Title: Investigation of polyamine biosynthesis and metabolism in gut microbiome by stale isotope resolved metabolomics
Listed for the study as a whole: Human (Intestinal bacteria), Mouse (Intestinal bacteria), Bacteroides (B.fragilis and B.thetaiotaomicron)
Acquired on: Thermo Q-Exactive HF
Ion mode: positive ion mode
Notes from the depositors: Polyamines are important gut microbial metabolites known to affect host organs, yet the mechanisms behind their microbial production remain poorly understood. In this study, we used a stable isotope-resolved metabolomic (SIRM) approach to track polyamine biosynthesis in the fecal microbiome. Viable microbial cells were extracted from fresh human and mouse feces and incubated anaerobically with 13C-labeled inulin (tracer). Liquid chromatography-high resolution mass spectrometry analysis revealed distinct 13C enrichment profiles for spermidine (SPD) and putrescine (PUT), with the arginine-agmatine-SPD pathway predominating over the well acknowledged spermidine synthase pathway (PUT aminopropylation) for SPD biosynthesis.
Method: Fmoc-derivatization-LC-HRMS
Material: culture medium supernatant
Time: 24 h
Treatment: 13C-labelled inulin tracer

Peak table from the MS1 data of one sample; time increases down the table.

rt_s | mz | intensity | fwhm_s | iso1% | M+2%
270 | 124.1121 | 7.0e5 | 5 | - | -
271 | 192.0653 | 7.0e5 | 6 | - | -
271 | 169.1334 | 6.2e5 | 5 | 12 | -
271 | 294.1728 | 1.6e6 | 5 | - | -
271 | 102.1281 | 1.1e6 | 9 | - | -
271 | 120.0237 | 9.2e5 | 64 | - | -
272 | 130.1542 | 5.6e5 | 3 | - | -
273 | 108.0528 | 9.3e5 | 5 | - | -
273 | 225.0601 | 6.0e5 | 274 | - | -
274 | 149.0448 | 6.4e5 | 8 | - | -
274 | 504.3010 | 5.2e5 | 6 | 27 | -
274 | 114.0916 | 2.4e6 | 2 | - | -
274 | 80.0501 | 1.1e6 | 9 | - | -
274 | 115.1119 | 1.0e6 | 5 | - | -
274 | 348.7220 | 4.8e5 | 5 | 56 | -
275 | 212.9706 | 6.2e5 | 5 | - | -
276 | 407.1921 | 2.1e6 | 5 | 17 | -
276 | 412.1474 | 7.3e5 | 5 | - | -
277 | 311.1386 | 2.7e6 | 6 | 19 | -
277 | 116.0528 | 1.5e6 | 2 | - | -
277 | 87.0446 | 6.2e5 | 24 | - | -
277 | 114.0915 | 2.7e6 | 3 | - | -
277 | 246.1256 | 1.1e6 | 5 | - | -
278 | 120.0809 | 1.3e6 | 6 | 9 | -
278 | 95.0859 | 6.8e5 | 139 | - | -
278 | 81.0704 | 2.1e6 | 2 | - | -
278 | 136.0217 | 1.6e6 | 3 | - | -
278 | 80.0501 | 1.1e6 | 5 | - | -
279 | 102.1280 | 1.1e6 | 5 | - | -
279 | 346.1337 | 6.4e5 | 6 | - | -
280 | 285.0667 | 1.4e6 | 5 | 28 | 10
280 | 287.0734 | 1.2e6 | 6 | - | -
280 | 83.0861 | 6.7e5 | 16 | - | -
280 | 149.0448 | 5.9e5 | 2 | - | -
280 | 148.0392 | 5.2e5 | 8 | - | -
281 | 102.1280 | 1.1e6 | 1 | - | -
281 | 379.2483 | 5.9e5 | 5 | - | -
281 | 130.1226 | 4.9e5 | 4 | - | -
281 | 370.7351 | 4.9e5 | 6 | 41 | -
281 | 114.0915 | 2.6e6 | 4 | - | -
281 | 179.0636 | 1.4e6 | 7 | 11 | 5
281 | 251.1850 | 5.4e5 | 32 | - | -
282 | 244.0402 | 2.7e6 | 6 | - | -
282 | 102.1280 | 1.1e6 | 3 | - | -
282 | 242.0335 | 1.1e6 | 6 | 22 | -
282 | 130.1539 | 5.5e5 | 11 | - | -
282 | 115.1119 | 1.1e6 | 13 | - | -
282 | 109.1014 | 6.4e5 | 35 | - | -
283 | 247.1437 | 1.9e6 | 5 | 17 | -
283 | 166.0264 | 1.5e6 | 5 | 20 | 10
283 | 164.0196 | 6.2e5 | 6 | - | -
283 | 226.0296 | 5.8e5 | 5 | 24 | 19
283 | 245.0438 | 5.6e5 | 6 | - | -
283 | 118.0323 | 1.5e6 | 5 | - | -
283 | 149.0448 | 5.8e5 | 3 | - | -
283 | 130.1540 | 5.3e5 | 3 | - | -
283 | 130.1227 | 4.9e5 | 4 | - | -
283 | 120.0389 | 2.1e6 | 4 | - | -
284 | 80.0500 | 1.1e6 | 2 | - | -
284 | 260.0152 | 9.6e5 | 6 | - | -
284 | 109.1014 | 8.4e5 | 94 | - | -
284 | 401.2615 | 5.8e5 | 6 | 39 | -
285 | 120.0389 | 2.0e6 | 3 | - | -
285 | 150.0913 | 4.8e5 | 8 | - | -
285 | 130.1540 | 5.7e5 | 11 | - | -
286 | 105.0008 | 1.3e6 | 5 | - | -
286 | 168.9445 | 9.8e5 | 5 | - | -
286 | 142.1226 | 6.4e5 | 7 | - | -
286 | 263.1023 | 5.9e5 | 5 | 12 | -
287 | 102.1280 | 1.2e6 | 6 | - | -
287 | 217.1068 | 2.8e6 | 7 | 12 | -
287 | 81.0705 | 2.1e6 | 5 | - | -
287 | 321.0934 | 9.1e5 | 9 | - | -
288 | 173.0808 | 6.9e5 | 7 | - | -
288 | 204.0654 | 5.3e5 | 5 | - | -
288 | 80.0501 | 1.2e6 | 3 | - | -
288 | 130.0652 | 6.9e5 | 6 | - | -
289 | 280.1935 | 1.4e6 | 5 | - | -
290 | 247.1285 | 5.0e5 | 6 | - | -
290 | 423.2746 | 5.7e5 | 5 | 18 | -
290 | 489.2341 | 5.0e5 | 5 | 24 | -
291 | 135.0804 | 2.6e6 | 2 | - | -
292 | 130.1227 | 5.3e5 | 8 | - | -
292 | 80.0501 | 1.2e6 | 5 | - | -
292 | 376.2226 | 5.6e5 | 6 | 19 | -
293 | 108.0527 | 9.4e5 | 16 | - | -
293 | 85.0653 | 9.2e5 | 16 | 10 | -
293 | 174.1851 | 2.6e6 | 5 | 12 | -
293 | 81.0705 | 2.1e6 | 4 | - | -
293 | 430.1379 | 7.9e5 | 5 | - | -
293 | 445.2877 | 4.8e5 | 7 | 49 | -
294 | 321.1305 | 1.6e6 | 6 | 18 | -
294 | 87.0446 | 6.2e5 | 77 | - | -
294 | 116.0528 | 1.7e6 | 21 | - | -
294 | 119.0856 | 8.0e5 | 9 | 10 | -
294 | 114.0915 | 2.6e6 | 10 | - | -
294 | 102.1280 | 1.1e6 | 4 | - | -
294 | 129.0547 | 9.1e5 | 5 | - | -
295 | 136.0215 | 1.8e6 | 5 | - | -
295 | 143.0394 | 6.1e5 | 132 | - | -
